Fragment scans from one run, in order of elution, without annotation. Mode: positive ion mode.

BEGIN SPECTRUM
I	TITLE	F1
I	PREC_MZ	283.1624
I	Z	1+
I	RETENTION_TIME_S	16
| M/Z | Height % |
| ---: | ---: |
| 283.1624 | 11 |
| 167.0874 | 3 |
| 166.0838 | 100 |
| 140.0681 | 54 |
END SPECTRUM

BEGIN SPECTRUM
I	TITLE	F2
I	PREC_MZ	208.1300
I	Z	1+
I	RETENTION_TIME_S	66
| M/Z | Height % |
| ---: | ---: |
| 208.1332 | 11 |
| 184.9694 | 10 |
| 167.0130 | 7 |
| 149.0597 | 6 |
| 143.9969 | 27 |
| 125.9863 | 26 |
| 102.9703 | 12 |
| 84.9598 | 100 |
END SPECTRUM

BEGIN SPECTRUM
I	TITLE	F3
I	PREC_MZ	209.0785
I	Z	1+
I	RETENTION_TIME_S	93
| M/Z | Height % |
| ---: | ---: |
| 209.0791 | 13 |
| 186.9655 | 3 |
| 184.9698 | 6 |
| 178.0863 | 7 |
| 167.0129 | 7 |
| 162.0549 | 10 |
| 150.0917 | 4 |
| 149.0598 | 9 |
| 143.9968 | 26 |
| 125.9863 | 22 |
| 102.9706 | 13 |
| 84.9598 | 100 |
END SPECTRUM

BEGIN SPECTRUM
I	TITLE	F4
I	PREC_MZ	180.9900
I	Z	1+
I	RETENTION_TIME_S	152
| M/Z | Height % |
| ---: | ---: |
| 140.0681 | 11 |
| 139.9881 | 4 |
| 139.0176 | 5 |
| 116.9854 | 4 |
| 116.9723 | 10 |
| 116.0018 | 15 |
| 111.9683 | 8 |
| 98.9753 | 6 |
| 97.9913 | 50 |
| 70.9421 | 3 |
| 56.9652 | 100 |
END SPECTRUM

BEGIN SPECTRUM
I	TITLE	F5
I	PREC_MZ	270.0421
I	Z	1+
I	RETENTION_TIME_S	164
| M/Z | Height % |
| ---: | ---: |
| 270.0433 | 5 |
| 247.1074 | 3 |
| 247.0844 | 72 |
| 247.0261 | 45 |
| 229.0746 | 100 |
| 229.0156 | 10 |
| 219.0909 | 4 |
| 201.0800 | 14 |
| 133.1010 | 3 |
| 115.0066 | 6 |
| 109.1010 | 11 |
| 84.9598 | 31 |
| 70.0657 | 4 |
| 69.0702 | 3 |
END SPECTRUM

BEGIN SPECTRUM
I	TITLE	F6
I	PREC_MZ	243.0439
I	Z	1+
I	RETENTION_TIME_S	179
| M/Z | Height % |
| ---: | ---: |
| 220.9928 | 11 |
| 220.0282 | 24 |
| 215.0229 | 26 |
| 197.0120 | 100 |
| 179.0013 | 27 |
| 160.9911 | 6 |
| 105.0335 | 17 |
| 56.9654 | 4 |
END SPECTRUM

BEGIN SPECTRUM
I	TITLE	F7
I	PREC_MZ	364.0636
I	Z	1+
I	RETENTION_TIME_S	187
| M/Z | Height % |
| ---: | ---: |
| 323.0369 | 7 |
| 318.0307 | 12 |
| 300.0208 | 42 |
| 295.0154 | 49 |
| 282.0085 | 11 |
| 277.0050 | 100 |
| 258.9944 | 15 |
| 236.0593 | 5 |
| 231.0542 | 6 |
| 213.0434 | 48 |
| 195.0326 | 38 |
| 184.0042 | 4 |
| 177.0225 | 7 |
| 165.9936 | 6 |
| 152.0570 | 9 |
END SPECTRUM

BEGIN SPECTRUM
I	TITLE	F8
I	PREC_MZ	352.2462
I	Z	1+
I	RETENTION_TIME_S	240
| M/Z | Height % |
| ---: | ---: |
| 352.2514 | 100 |
| 334.2385 | 6 |
| 321.8067 | 4 |
| 320.1842 | 8 |
END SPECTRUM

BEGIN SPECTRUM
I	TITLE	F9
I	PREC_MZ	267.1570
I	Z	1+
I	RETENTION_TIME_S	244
| M/Z | Height % |
| ---: | ---: |
| 267.1566 | 100 |
| 249.1860 | 7 |
| 249.1470 | 9 |
| 231.1372 | 6 |
| 230.9364 | 7 |
| 220.9054 | 8 |
| 152.1442 | 7 |
| 123.1168 | 11 |
| 109.1006 | 7 |
| 107.0854 | 7 |
| 95.0854 | 9 |
| 93.0700 | 9 |
| 89.0598 | 5 |
| 81.0700 | 7 |
| 71.0496 | 6 |
| 70.0652 | 7 |
| 69.0702 | 6 |
| 67.0545 | 12 |
| 57.0704 | 5 |
| 55.0550 | 5 |
END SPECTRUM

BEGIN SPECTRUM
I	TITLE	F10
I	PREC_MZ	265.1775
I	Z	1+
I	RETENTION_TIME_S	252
| M/Z | Height % |
| ---: | ---: |
| 265.1771 | 100 |
| 247.1665 | 3 |
| 246.1851 | 2 |
| 222.9300 | 1 |
| 158.9968 | 1 |
| 146.1060 | 1 |
| 135.0793 | 1 |
| 123.0804 | 2 |
| 121.1010 | 1 |
| 109.1016 | 2 |
| 109.0650 | 3 |
| 99.0440 | 1 |
| 95.0855 | 3 |
| 89.0595 | 2 |
| 73.0286 | 1 |
| 62.0418 | 1 |
END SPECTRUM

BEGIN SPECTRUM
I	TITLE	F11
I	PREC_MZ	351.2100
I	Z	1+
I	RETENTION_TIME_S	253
| M/Z | Height % |
| ---: | ---: |
| 351.2130 | 100 |
| 298.2147 | 3 |
| 237.1470 | 3 |
| 138.9544 | 2 |
| 127.0487 | 2 |
| 121.0504 | 2 |
| 101.0597 | 33 |
| 58.8893 | 2 |
END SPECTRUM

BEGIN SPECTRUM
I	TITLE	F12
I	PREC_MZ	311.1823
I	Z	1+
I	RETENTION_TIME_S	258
| M/Z | Height % |
| ---: | ---: |
| 311.1826 | 100 |
| 293.2105 | 6 |
| 293.1738 | 5 |
| 289.0598 | 5 |
| 275.2010 | 5 |
| 233.7594 | 4 |
| 156.0107 | 3 |
| 121.1011 | 6 |
| 111.0440 | 3 |
| 108.0443 | 4 |
| 107.0854 | 3 |
| 97.0643 | 4 |
| 95.0857 | 6 |
| 85.0650 | 4 |
| 84.9598 | 5 |
| 83.8875 | 3 |
| 83.0855 | 3 |
| 81.0701 | 7 |
| 79.0547 | 3 |
| 72.1054 | 3 |
| 67.0547 | 3 |
END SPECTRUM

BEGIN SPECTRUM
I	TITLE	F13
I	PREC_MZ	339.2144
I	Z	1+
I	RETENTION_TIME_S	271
| M/Z | Height % |
| ---: | ---: |
| 339.2137 | 100 |
| 264.9873 | 2 |
| 126.0700 | 2 |
END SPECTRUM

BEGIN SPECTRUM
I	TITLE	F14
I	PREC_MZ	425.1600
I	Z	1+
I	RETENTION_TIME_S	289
| M/Z | Height % |
| ---: | ---: |
| 425.1574 | 100 |
| 323.2015 | 7 |
| 319.0012 | 10 |
| 255.0625 | 7 |
| 151.9226 | 7 |
| 67.0543 | 6 |
END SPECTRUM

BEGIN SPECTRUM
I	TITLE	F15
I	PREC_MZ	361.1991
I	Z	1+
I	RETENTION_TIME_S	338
| M/Z | Height % |
| ---: | ---: |
| 361.1979 | 100 |
| 264.2678 | 5 |
| 69.0146 | 3 |
END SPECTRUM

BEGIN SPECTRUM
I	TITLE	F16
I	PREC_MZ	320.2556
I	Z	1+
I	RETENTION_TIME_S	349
| M/Z | Height % |
| ---: | ---: |
| 320.2563 | 100 |
| 302.2131 | 3 |
| 274.8546 | 2 |
| 109.1006 | 2 |
| 84.9599 | 2 |
| 76.9379 | 1 |
| 67.0545 | 1 |
| 57.0707 | 1 |
END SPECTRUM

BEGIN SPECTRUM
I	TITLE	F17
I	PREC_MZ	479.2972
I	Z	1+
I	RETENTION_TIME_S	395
| M/Z | Height % |
| ---: | ---: |
| 479.2960 | 100 |
| 434.4167 | 7 |
| 415.3109 | 10 |
| 352.1503 | 10 |
| 301.9801 | 7 |
| 149.1324 | 6 |
END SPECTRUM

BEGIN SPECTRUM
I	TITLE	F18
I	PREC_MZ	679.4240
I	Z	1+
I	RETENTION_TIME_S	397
| M/Z | Height % |
| ---: | ---: |
| 400.2162 | 7 |
| 382.2053 | 21 |
| 377.2001 | 5 |
| 360.1925 | 6 |
| 359.1893 | 64 |
| 342.1816 | 8 |
| 341.1786 | 100 |
| 89.0598 | 5 |
END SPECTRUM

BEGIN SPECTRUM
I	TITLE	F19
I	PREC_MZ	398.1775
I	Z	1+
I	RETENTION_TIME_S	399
| M/Z | Height % |
| ---: | ---: |
| 380.3175 | 6 |
| 379.3150 | 12 |
| 357.1514 | 12 |
| 311.1873 | 8 |
| 170.0805 | 11 |
| 120.0889 | 15 |
| 119.0855 | 100 |
END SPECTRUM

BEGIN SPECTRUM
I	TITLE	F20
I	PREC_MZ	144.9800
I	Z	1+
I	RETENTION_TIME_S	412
| M/Z | Height % |
| ---: | ---: |
| 144.9821 | 18 |
| 121.9661 | 100 |
| 103.9555 | 15 |
| 62.9294 | 23 |
END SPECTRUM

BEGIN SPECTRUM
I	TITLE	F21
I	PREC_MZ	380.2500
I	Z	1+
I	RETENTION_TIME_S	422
| M/Z | Height % |
| ---: | ---: |
| 380.2484 | 11 |
| 362.2361 | 6 |
| 357.2342 | 9 |
| 351.2316 | 8 |
| 339.2072 | 35 |
| 338.2001 | 96 |
| 334.2244 | 5 |
| 333.2215 | 16 |
| 328.2153 | 6 |
| 321.2093 | 19 |
| 311.2083 | 36 |
| 310.2047 | 100 |
| 308.1904 | 10 |
| 293.1982 | 7 |
| 292.1940 | 21 |
| 151.1119 | 4 |
| 84.9598 | 28 |
END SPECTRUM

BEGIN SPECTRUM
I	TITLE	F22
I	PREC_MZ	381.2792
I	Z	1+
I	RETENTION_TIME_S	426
| M/Z | Height % |
| ---: | ---: |
| 381.2775 | 100 |
| 363.3201 | 4 |
| 362.2353 | 4 |
| 357.2304 | 3 |
| 340.2240 | 7 |
| 339.2202 | 30 |
| 326.0740 | 4 |
| 322.2119 | 5 |
| 321.2099 | 14 |
| 299.0656 | 3 |
| 257.1748 | 3 |
| 199.8788 | 3 |
| 145.0428 | 15 |
| 129.0479 | 17 |
| 83.1175 | 2 |
| 68.0173 | 3 |
| 63.0324 | 2 |
| 57.0702 | 3 |
END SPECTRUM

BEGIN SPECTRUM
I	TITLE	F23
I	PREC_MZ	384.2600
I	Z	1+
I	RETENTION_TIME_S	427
| M/Z | Height % |
| ---: | ---: |
| 361.2311 | 3 |
| 349.2903 | 9 |
| 348.2874 | 100 |
| 343.2205 | 21 |
| 143.0310 | 3 |
| 84.9596 | 4 |
END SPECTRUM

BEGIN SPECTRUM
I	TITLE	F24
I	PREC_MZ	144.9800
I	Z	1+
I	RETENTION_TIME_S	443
| M/Z | Height % |
| ---: | ---: |
| 144.9821 | 15 |
| 121.9661 | 100 |
| 103.9555 | 18 |
| 62.9294 | 21 |
END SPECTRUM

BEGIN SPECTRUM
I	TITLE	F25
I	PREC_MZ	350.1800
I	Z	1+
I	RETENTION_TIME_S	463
| M/Z | Height % |
| ---: | ---: |
| 350.1783 | 50 |
| 348.1623 | 6 |
| 341.1773 | 6 |
| 327.1613 | 67 |
| 325.1454 | 10 |
| 310.1539 | 8 |
| 309.1505 | 100 |
| 308.1391 | 10 |
| 307.1348 | 50 |
| 305.1184 | 11 |
| 255.0662 | 3 |
| 90.9477 | 8 |
| 81.0700 | 7 |
| 72.9374 | 12 |
| 67.0546 | 3 |
| 57.0703 | 3 |
END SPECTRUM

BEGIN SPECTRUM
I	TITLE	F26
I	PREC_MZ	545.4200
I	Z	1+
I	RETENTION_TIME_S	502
| M/Z | Height % |
| ---: | ---: |
| 545.4190 | 100 |
| 471.7174 | 4 |
| 467.8879 | 3 |
| 241.2794 | 3 |
| 184.0736 | 6 |
| 135.9791 | 3 |
| 135.9692 | 3 |
| 104.9860 | 3 |
| 104.1069 | 5 |
| 95.0857 | 5 |
| 81.0702 | 4 |
| 55.0115 | 3 |
END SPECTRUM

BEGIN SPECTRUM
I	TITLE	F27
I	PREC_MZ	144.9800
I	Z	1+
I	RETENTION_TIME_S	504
| M/Z | Height % |
| ---: | ---: |
| 144.9821 | 14 |
| 121.9661 | 100 |
| 103.9555 | 22 |
| 62.9294 | 23 |
END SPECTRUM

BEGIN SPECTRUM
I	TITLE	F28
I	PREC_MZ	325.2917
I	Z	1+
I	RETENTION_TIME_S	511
| M/Z | Height % |
| ---: | ---: |
| 325.2913 | 33 |
| 284.9101 | 8 |
| 284.2943 | 36 |
| 261.8953 | 12 |
| 243.8844 | 4 |
| 238.8785 | 3 |
| 233.8999 | 10 |
| 116.0525 | 33 |
| 107.0522 | 7 |
| 93.0366 | 100 |
| 75.0263 | 63 |
END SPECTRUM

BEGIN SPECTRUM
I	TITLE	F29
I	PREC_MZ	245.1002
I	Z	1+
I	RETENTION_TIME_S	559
| M/Z | Height % |
| ---: | ---: |
| 245.0996 | 100 |
| 242.1844 | 5 |
| 205.1102 | 7 |
| 186.1029 | 7 |
| 180.9565 | 7 |
| 163.0978 | 13 |
| 162.1026 | 6 |
| 109.9339 | 5 |
| 102.8771 | 6 |
END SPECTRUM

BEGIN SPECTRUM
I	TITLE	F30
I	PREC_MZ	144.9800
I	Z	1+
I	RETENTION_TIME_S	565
| M/Z | Height % |
| ---: | ---: |
| 144.9822 | 16 |
| 121.9662 | 100 |
| 103.9556 | 21 |
| 62.9295 | 22 |
END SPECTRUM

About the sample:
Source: Mus musculus
Acquired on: Q Exactive
Treatment: control (no sleep deprivation)
Extract: methanol-water (4:1)
Strain: C57BL/6N
Material: serum
Health: healthy
Method: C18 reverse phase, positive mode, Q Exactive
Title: ONR Primary - plasma
Keywords: sleep, GNPS, plasma, metabolomics
